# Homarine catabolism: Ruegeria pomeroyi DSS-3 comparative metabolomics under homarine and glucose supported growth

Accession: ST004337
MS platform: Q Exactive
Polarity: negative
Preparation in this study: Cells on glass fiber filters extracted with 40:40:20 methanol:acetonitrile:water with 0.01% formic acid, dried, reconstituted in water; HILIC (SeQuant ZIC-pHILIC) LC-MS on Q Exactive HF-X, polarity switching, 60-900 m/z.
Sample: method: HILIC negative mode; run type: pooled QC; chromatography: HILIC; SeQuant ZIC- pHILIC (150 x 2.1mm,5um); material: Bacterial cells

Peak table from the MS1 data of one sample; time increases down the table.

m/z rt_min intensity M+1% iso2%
270.8986 9.57 4.2e4 - -
120.0556 9.60 2.9e5 - -
105.0446 9.60 2.1e5 - -
163.0616 9.60 2.1e5 - -
118.0399 9.60 1.8e5 - -
122.0348 9.60 1.7e5 - -
186.0778 9.60 1.4e5 - -
146.0714 9.60 8.1e4 - -
160.0508 9.60 7.3e4 - -
207.0293 9.60 7.0e4 - -
90.0085 9.60 6.6e4 - -
216.0884 9.60 6.0e4 - -
200.0936 9.60 5.8e4 - -
135.0554 9.60 5.5e4 - -
161.0823 9.60 5.4e4 - -
134.0714 9.60 4.9e4 - -
225.0891 9.60 4.6e4 - -
185.0825 9.60 4.3e4 - -
201.0770 9.60 4.2e4 - -
108.0385 9.60 3.8e4 - -
174.0776 9.60 3.7e4 - -
121.0508 9.62 2.3e5 - -
138.9697 9.62 3.7e4 - -
163.0390 9.62 3.4e4 - -
61.0006 9.63 2.7e5 - -
93.0333 9.63 1.7e5 - -
133.0590 9.63 5.4e4 - -
245.1140 9.65 3.2e5 - -
61.0164 9.65 1.8e5 - -
235.1211 9.65 6.7e4 - -
147.0289 9.65 4.9e4 - -
122.9664 9.65 4.7e4 - -
61.0170 9.66 1.4e5 - -
169.0975 9.66 4.7e4 - -
61.0261 9.66 4.4e4 - -
254.9064 9.66 3.9e4 - -
96.9836 9.68 1.8e5 - -
72.9918 9.68 5.0e4 - -
84.9894 9.68 4.4e4 - -
214.0814 9.70 1.3e5 - -
